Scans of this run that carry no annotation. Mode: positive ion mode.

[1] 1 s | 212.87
strong (>30%): 177.25 195.28 185.17 120.98 186.84
medium (5-30%): 68.66 167.24 201.03 145.05 157.19 83.12 189.30 169.96 134.96 95.33 110.85 170.90 194.58

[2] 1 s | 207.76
strong (>30%): 184.91 148.14 189.10 165.24 147.40 137.00 190.15 152.11
medium (5-30%): 145.11 99.20 151.03 123.07 180.12 148.91 179.26 111.21 105.01 192.39

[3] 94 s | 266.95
strong (>30%): 243.65
medium (5-30%): 242.96 261.63
weak (<5%): 260.95

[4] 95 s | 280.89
strong (>30%): 257.62 256.63
medium (5-30%): 194.03 274.61 164.10 263.16 262.25 275.77 277.41 221.06 235.23 222.21 167.26
weak (<5%): 245.54 208.10 215.77 206.91 252.42

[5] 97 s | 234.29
strong (>30%): 196.10
medium (5-30%): 178.11 110.03 92.99 105.02 216.11 197.10 119.11 198.01 168.11 228.37
weak (<5%): 234.23 224.06 218.15 140.14 188.05 150.14 90.85

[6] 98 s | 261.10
strong (>30%): 237.92 243.21 254.80 232.80
medium (5-30%): 237.15 232.05 246.14 250.38 260.82 255.63 244.58 218.82 215.21 205.22 214.49 236.11 112.20 115.12

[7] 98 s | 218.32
strong (>30%): 194.83 200.08
medium (5-30%): 212.53 136.10 190.83 181.91 158.92 211.86 164.08 155.12 195.79 183.03 203.12 200.96
weak (<5%): 172.05 94.06 206.56 126.95

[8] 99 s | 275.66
strong (>30%): 252.73 246.94 234.14 161.00 258.00 269.66
medium (5-30%): 216.37 231.82 192.14 240.59 248.89 244.18 206.87 138.40 263.67 257.06 218.28 227.44

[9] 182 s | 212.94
strong (>30%): 195.21 177.28 171.28
medium (5-30%): 97.13 157.18 95.04 137.31 208.37 185.18 110.98 81.29 121.15 128.25 138.80 155.10 108.98 107.37 168.93

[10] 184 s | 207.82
strong (>30%): 148.08 105.06 185.13
medium (5-30%): 151.99 190.17 179.68 123.05 202.56 143.97 91.14 147.20 162.84 189.10 207.84 121.66 150.89 111.90 196.44

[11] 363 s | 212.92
strong (>30%): 195.08 177.05 157.06
medium (5-30%): 97.03 111.02 124.06 67.23 84.96 213.27 89.15 95.20 185.10 165.10 144.85 202.85 109.09 207.83 175.01

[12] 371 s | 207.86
strong (>30%): 148.13 105.17 184.84
medium (5-30%): 151.90 149.44 147.49 189.77 184.05 192.29 204.30 190.41
weak (<5%): 124.25 111.13 201.64 162.95 179.28 180.01 64.00

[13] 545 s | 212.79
strong (>30%): 195.22 177.04 95.12 194.33 111.40 200.48
medium (5-30%): 143.29 167.00 120.16 212.89 154.12 157.20 152.71 129.99 123.09 121.14 97.08 110.11

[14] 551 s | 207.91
strong (>30%): 148.17 184.72
medium (5-30%): 151.96 166.01 133.97 123.12 185.55 189.99 104.95 68.72 167.09 146.02 201.89 136.09 67.25
weak (<5%): 180.81 95.05 170.15

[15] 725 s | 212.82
strong (>30%): 195.02 177.13 185.22 201.48
medium (5-30%): 120.98 166.95 140.54 160.13 200.73 198.17 128.94 122.95 171.49 84.98 93.21 166.34 196.18 142.99

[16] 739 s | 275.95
strong (>30%): 258.21 245.12 169.19 215.50
medium (5-30%): 217.17 193.66 231.16 147.34 158.52 259.31 218.13 252.75 117.16 149.24 162.05 95.14
weak (<5%): 162.93

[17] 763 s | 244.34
strong (>30%): 226.25
medium (5-30%): 150.93 236.20 168.45 179.22 233.94 108.10 208.36 241.22 215.16
weak (<5%): 185.26

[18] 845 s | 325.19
strong (>30%): 254.98 265.70 307.37 301.47
medium (5-30%): 197.22 324.90 253.07 120.92 289.29 129.08 211.09 312.91 194.73 162.87 296.35 229.97 213.27 181.42

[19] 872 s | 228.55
strong (>30%): 87.95
medium (5-30%): 228.28 102.03 69.99 88.97 107.96 184.15
weak (<5%): 85.99 84.88 151.13 201.05 71.11 211.26 186.22 172.20

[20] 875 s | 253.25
strong (>30%): 235.27 197.04 151.07 234.60
medium (5-30%): 132.93 135.30 207.00 224.93 181.09 191.36 217.23 127.13 209.92 192.12 121.08 161.92 85.09 125.01

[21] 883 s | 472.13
strong (>30%): 440.19
medium (5-30%): 223.16 218.09 312.09 422.02 454.21 439.53 386.22 200.05 187.35 242.01 453.61 183.13 455.33
weak (<5%): 327.75 404.80 165.15 222.19

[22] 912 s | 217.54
strong (>30%): 199.18 147.19 175.03 161.08 157.03 173.34 132.99 110.67 80.87
medium (5-30%): 172.26 129.12 118.90 135.18 203.17 95.03 143.18 212.46 159.15

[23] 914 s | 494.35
strong (>30%): 282.12 458.25 476.26 240.02 466.34 459.39
medium (5-30%): 477.14 430.27 204.13 448.31 246.00 187.12 441.12 294.33 241.04 440.08 412.29 467.41

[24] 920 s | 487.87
strong (>30%): 414.94
medium (5-30%): 312.11 469.28 406.66 328.14 455.17 200.05 402.31 422.24 456.29 284.08 451.51 164.04 183.01 217.59 230.15 377.14 438.19

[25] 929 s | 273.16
strong (>30%): 255.17
medium (5-30%): 215.28 258.99 272.83 204.81 263.69 217.22 213.05 262.92 202.95 257.33 261.65 248.69 175.28 241.28 253.32 235.15
weak (<5%): 228.98

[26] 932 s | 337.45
strong (>30%): 126.95
medium (5-30%): 129.05 319.17 128.05
weak (<5%): 320.18 130.11 305.19 281.21

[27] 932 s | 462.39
strong (>30%): 426.26 398.25 427.32
medium (5-30%): 434.19 408.32 214.14 416.27 244.25 399.42 263.28 444.33 347.14 204.12 262.13 435.31 445.25 342.34
weak (<5%): 409.38

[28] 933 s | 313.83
strong (>30%): 282.23
medium (5-30%): 297.04 295.82 172.31 248.09 204.90 193.08 209.06 297.76 235.14
weak (<5%): 169.20 283.36 305.02 269.82 103.19 234.07 304.07 275.27

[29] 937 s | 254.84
strong (>30%): 236.66 254.76 223.11 238.07 195.45
medium (5-30%): 130.01 237.45 171.84 205.41 252.88 187.23 244.80 122.86 245.55 251.59 211.39 182.91 185.04

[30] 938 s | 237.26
strong (>30%): 201.21 161.18 219.20
medium (5-30%): 145.19 181.22 221.66 175.25 195.30 95.07 209.24 159.09 227.47 191.08 109.06 131.21 123.17 208.17
weak (<5%): 179.12

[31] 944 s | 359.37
strong (>30%): 341.34 343.16
medium (5-30%): 330.57 185.33 256.04 315.37 303.32 342.07 359.31 237.50 217.44 295.62 285.39 333.96 192.29 106.06 291.03 210.98

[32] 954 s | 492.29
strong (>30%): 460.20 461.23
medium (5-30%): 456.27 350.03 474.19 457.38 428.22 464.37 424.20 438.27 393.09 462.32 407.19 362.25
weak (<5%): 377.26 406.12 446.28 351.20

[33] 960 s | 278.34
strong (>30%): 261.21 243.23
medium (5-30%): 260.24 163.15 196.23
weak (<5%): 149.11 182.05 177.23 170.09 222.22 173.18 208.10 184.21 151.16 194.09 165.07 135.10 233.36

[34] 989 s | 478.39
strong (>30%): 442.33
medium (5-30%): 414.33 443.33 450.23 424.28 460.47 432.27 363.29 451.36 204.06 459.83 279.25 425.34
weak (<5%): 364.17 260.17 360.49 278.31 205.10

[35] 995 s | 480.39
strong (>30%): 442.24 414.33 443.33 452.30
medium (5-30%): 444.40 365.09 462.26 204.06 424.27 415.46 434.44 260.24 279.24 463.32 278.34 366.19 214.13 396.55

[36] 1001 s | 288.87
strong (>30%): 105.98 221.07 88.07
medium (5-30%): 227.23 270.35 158.99 271.41 261.37 190.90 228.32 176.84 128.99 276.22
weak (<5%): 175.03 190.02 218.89 202.95 203.93

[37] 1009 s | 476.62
strong (>30%): 456.11 457.22 458.18 440.13
medium (5-30%): 438.24 439.31 460.32 434.09 432.23 426.37 459.29 467.18 424.31 441.32 306.03 433.16
weak (<5%): 445.22 444.33

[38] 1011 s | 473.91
strong (>30%): 442.22
medium (5-30%): 444.46 328.49 438.54 474.13 338.07 428.25 446.14 455.93 285.58 415.26

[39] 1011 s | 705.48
strong (>30%): 476.09 477.38 476.78
medium (5-30%): 496.08 458.23 478.28 494.16
weak (<5%): 495.33 459.25 456.30 457.21 497.11

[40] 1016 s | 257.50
strong (>30%): 87.94 88.93
medium (5-30%): 257.39 102.06 103.03 213.31
weak (<5%): 87.32 248.31 86.04 85.00 241.12

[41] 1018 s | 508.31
strong (>30%): 448.24 447.28
medium (5-30%): 449.22 446.55

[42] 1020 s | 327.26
strong (>30%): 255.98 250.96 233.00 318.63 153.11 309.41 229.30 256.73
medium (5-30%): 308.62 218.88 227.02 174.78 156.90 249.24 214.13 209.27 191.10 215.13

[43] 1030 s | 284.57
strong (>30%): 87.99
medium (5-30%): 102.04 284.36 257.28
weak (<5%): 240.38 266.56 217.18 249.15 260.70 170.89 85.11 88.98

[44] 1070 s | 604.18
strong (>30%): 446.26
medium (5-30%): 447.21 477.07 462.20 476.44 334.13 445.27
weak (<5%): 335.04 280.94 478.09 463.31 448.11 406.41 294.15 217.10 246.21

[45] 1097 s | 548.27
strong (>30%): 512.10 498.15
medium (5-30%): 476.29
weak (<5%): 490.19 513.40

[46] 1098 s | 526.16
strong (>30%): 494.24
medium (5-30%): 458.15 493.55 205.17
weak (<5%): 218.05 308.91 476.11 237.06 489.94 187.14 183.06 422.42

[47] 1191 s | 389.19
strong (>30%): 371.30
medium (5-30%): 195.11 353.24 249.07 257.19 282.61 149.08 307.25 273.21 275.09 210.00 243.11 343.36 355.70 277.17
weak (<5%): 289.30 317.03 245.07

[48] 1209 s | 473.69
strong (>30%): 473.58 455.40
medium (5-30%): 457.76 336.54 437.26 190.00 173.09 417.38 427.15 335.29 441.24 305.10 430.55 435.11 164.76 191.13 238.11 314.86

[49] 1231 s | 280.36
strong (>30%): 263.30 245.24
medium (5-30%): 262.61
weak (<5%): 165.10 184.14 142.16 156.05 179.06 128.00 149.13 135.15 163.14 189.12 170.15 224.24 121.05 151.11 198.19

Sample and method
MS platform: LTQ Advantage Max spectrometer
Run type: standard
Method: LTQ Advantage Max
Data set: Cyanobacteria, secondary metabolites
